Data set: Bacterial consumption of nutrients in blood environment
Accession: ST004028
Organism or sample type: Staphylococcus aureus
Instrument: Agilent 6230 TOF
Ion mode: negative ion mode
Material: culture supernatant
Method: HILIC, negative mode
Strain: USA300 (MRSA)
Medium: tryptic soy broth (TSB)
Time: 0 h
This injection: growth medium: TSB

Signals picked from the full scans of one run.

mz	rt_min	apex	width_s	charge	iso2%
237.984	0.75	9.9e5	6	1	10
188.987	0.75	2.7e5	5	1	-
217.016	0.75	1.8e5	4	1	-
203.000	0.75	1.8e5	5	1	-
112.937	0.75	1.6e5	6	-	-
187.006	0.77	7.7e5	6	1	-
305.068	0.77	2.0e5	7	1	-
254.963	0.79	7.6e4	7	-	-
269.977	0.79	6.9e4	8	-	-
126.952	0.80	1.4e6	9	1	10
605.121	0.80	1.0e5	8	1	16
1047.955	0.80	8.2e4	10	1	14
61.988	0.82	8.5e6	12	-	-
124.983	0.82	7.8e5	10	-	-
325.954	0.82	1.4e5	10	-	-
303.963	0.82	1.2e5	8	1	-
271.989	0.84	1.1e6	10	1	11
178.841	0.84	2.0e5	7	1	95
124.923	0.84	1.7e5	10	1	103
228.983	0.84	5.9e4	608	-	-
78.918	0.85	5.1e5	10	-	-
80.916	0.85	5.0e5	10	-	-
227.974	0.85	3.8e5	7	-	-
175.980	0.85	1.4e5	11	1	2
222.763	0.85	1.2e5	12	-	-
224.761	0.85	9.0e4	11	-	-
257.974	0.87	3.7e5	11	1	-
485.281	0.87	1.7e5	7	1	7
302.000	0.87	1.3e5	14	1	-
241.980	0.87	1.2e5	9	-	-
362.021	0.97	1.2e5	17	1	13
173.008	1.02	2.7e6	7	1	-
250.143	1.02	3.5e5	4	1	-
115.002	1.02	2.3e5	5	1	-
129.018	1.02	1.9e5	7	1	-
206.995	1.02	1.9e5	17	1	-
85.029	1.02	9.0e4	7	1	-
311.000	1.02	8.8e4	18	1	-
209.807	1.02	6.9e4	6	-	-
237.984	1.04	9.6e5	13	-	-
135.970	1.04	2.0e5	16	-	-
112.936	1.04	1.7e5	13	-	-
174.838	1.04	1.7e5	8	-	-
239.982	1.04	1.0e5	14	-	-
176.831	1.04	7.5e4	6	1	-
169.833	1.04	7.1e4	7	-	-
320.197	1.04	7.0e4	5	-	-
181.011	1.04	6.7e4	6	-	-
357.078	1.04	6.4e4	14	-	-
410.220	1.05	1.8e5	4	-	-
292.166	1.05	1.0e5	5	1	34
329.151	1.05	9.2e4	5	-	-
199.806	1.05	8.1e4	22	-	-
189.075	1.05	7.5e4	9	-	-
412.217	1.05	7.1e4	4	-	-
163.038	1.07	1.1e5	5	1	-
371.178	1.09	7.5e4	4	-	-
165.018	1.10	2.1e5	5	-	-
200.092	1.10	1.9e5	5	-	-
357.165	1.10	1.7e5	4	-	-
236.068	1.10	1.5e5	3	-	-
314.115	1.10	1.1e5	5	-	-
335.136	1.10	8.1e4	5	-	-
288.106	1.10	5.8e4	8	-	-
165.054	1.12	1.3e6	5	1	7
201.031	1.12	1.0e6	5	1	37
244.081	1.12	4.5e5	5	1	-
258.097	1.12	2.9e5	5	1	-
331.117	1.12	2.0e5	4	-	-
535.109	1.12	1.8e5	5	-	-
272.110	1.12	1.7e5	5	-	-
343.150	1.12	1.4e5	4	-	-
280.059	1.12	1.2e5	5	-	-
270.090	1.12	1.0e5	5	-	-
294.074	1.12	7.9e4	4	-	-
306.095	1.12	5.8e4	5	-	-
565.120	1.14	1.9e5	5	-	-
329.135	1.14	1.0e5	4	-	-
387.142	1.14	5.8e4	7	-	-
373.124	1.15	2.4e5	5	1	-
595.130	1.15	1.6e5	5	-	-
268.093	1.15	1.0e5	5	-	-
131.070	1.15	8.8e4	5	-	-
138.970	1.15	8.5e4	9	-	-
315.119	1.17	2.3e6	4	1	-
175.024	1.17	4.8e5	5	1	-
145.013	1.17	2.6e5	5	1	-
216.050	1.17	2.4e5	5	-	-
631.246	1.17	1.6e5	4	-	-
87.008	1.17	1.4e5	11	-	-
238.986	1.17	1.3e5	16	-	-
140.995	1.17	1.1e5	6	-	-
187.023	1.17	1.1e5	4	-	-
168.980	1.17	1.0e5	14	-	-
103.003	1.19	3.3e6	5	1	-
117.019	1.19	1.4e6	4	1	-
59.014	1.19	5.9e5	5	-	-
516.183	1.19	2.0e5	4	-	-
355.067	1.19	1.2e5	4	-	-
205.034	1.19	1.1e5	5	-	-
105.017	1.19	8.3e4	5	-	-
73.029	1.19	6.8e4	4	-	-
313.055	1.19	6.3e4	5	-	-
161.045	1.20	1.5e5	5	-	-
359.061	1.20	1.0e5	4	1	-
191.018	1.22	2.1e7	9	1	2
405.028	1.22	2.4e5	4	1	-
111.008	1.22	1.9e5	9	1	-
389.072	1.22	6.7e4	5	-	-
504.148	1.24	9.2e4	14	-	-
416.130	1.25	5.8e5	18	1	5
203.017	1.25	1.1e5	6	-	-
608.158	1.25	6.1e4	5	1	-
347.144	1.25	6.0e4	12	-	-
133.013	1.27	1.7e6	8	1	-
179.055	1.27	9.4e5	7	1	2
646.256	1.27	1.4e5	4	1	-
1108.044	1.27	1.2e5	9	1	-
115.001	1.27	6.0e4	6	-	-
89.024	1.29	6.3e6	7	1	-
125.000	1.29	4.4e6	6	1	34
133.045	1.29	7.7e5	5	1	-
135.029	1.29	6.8e5	8	1	1
134.863	1.29	4.7e5	4	-	-
132.867	1.29	4.3e5	4	-	-
177.039	1.29	1.8e5	10	1	-
136.861	1.29	1.7e5	4	-	-
147.028	1.29	1.1e5	11	1	-
243.967	1.29	9.6e4	9	1	6
147.062	1.29	9.4e4	6	1	-
289.037	1.30	6.1e4	7	-	-
187.041	1.32	5.4e6	6	1	2
186.044	1.32	1.3e6	6	-	-
119.034	1.34	5.5e5	10	1	1
105.018	1.34	1.4e5	16	-	-
218.066	1.34	1.4e5	8	-	-
217.050	1.35	8.1e4	8	-	-
514.108	1.45	6.4e4	10	-	-
419.067	1.48	2.3e5	7	1	-
433.086	1.48	6.3e4	10	-	-
646.257	1.50	2.5e5	4	1	11
282.073	1.50	1.8e5	7	1	-
215.065	1.50	1.1e5	7	-	-
248.075	1.50	9.6e4	16	-	-
254.078	1.50	8.3e4	13	-	-
307.012	1.50	6.7e4	7	-	-
369.046	1.50	6.7e4	5	-	-
271.990	1.52	2.3e5	6	-	-
311.079	1.52	1.8e5	4	1	-
468.146	1.52	1.8e5	3	-	-
355.063	1.53	1.7e6	4	-	-
483.245	1.53	1.5e6	3	1	-
277.095	1.53	9.8e5	4	1	37
241.118	1.53	5.2e5	4	1	-
443.176	1.53	4.0e5	5	1	-
582.313	1.53	4.0e5	3	-	-
166.964	1.53	3.5e5	7	-	-
376.163	1.53	2.3e5	4	-	-
168.980	1.53	2.0e5	8	-	-
404.145	1.53	1.7e5	3	1	-
199.968	1.53	1.4e5	8	-	-
550.224	1.53	9.8e4	4	-	-
184.976	1.53	8.4e4	6	-	-
541.158	1.53	8.0e4	5	-	-
685.302	1.53	6.1e4	3	-	-
257.077	1.55	6.8e6	5	1	5
128.034	1.55	5.3e6	6	1	1
112.936	1.55	3.3e6	8	-	-
370.161	1.55	2.7e6	4	1	-
469.229	1.55	1.5e6	4	1	-
501.202	1.55	5.6e5	4	-	-
339.095	1.55	4.5e5	4	1	-
223.044	1.55	3.7e5	15	-	-
114.933	1.55	3.2e5	8	-	-
174.039	1.55	1.5e5	10	-	-
144.029	1.55	9.6e4	6	-	-
167.007	1.55	9.5e4	6	-	-
273.073	1.55	8.2e4	6	-	-
476.153	1.55	6.5e4	19	-	-
113.936	1.55	6.1e4	8	-	-
164.011	1.57	2.8e6	8	-	-
356.146	1.57	2.8e6	4	1	3
209.029	1.57	2.8e6	10	1	2
226.011	1.57	1.6e6	5	-	-
487.186	1.57	1.0e6	6	-	-
166.008	1.57	9.3e5	8	-	-
388.118	1.57	5.8e5	4	1	9
165.018	1.57	1.9e5	6	-	-
242.025	1.57	1.8e5	4	-	-
554.282	1.57	1.4e5	4	-	-
275.088	1.57	1.2e5	16	-	-
489.187	1.57	1.0e5	4	-	-
586.254	1.57	8.6e4	4	-	-
630.247	1.57	7.5e4	6	-	-
377.155	1.57	7.2e4	10	-	-
473.156	1.57	6.9e4	7	-	-
136.989	1.57	6.0e4	8	-	-
455.214	1.58	2.2e6	4	1	-
325.080	1.58	1.4e6	5	1	-
263.079	1.58	1.3e6	5	1	36
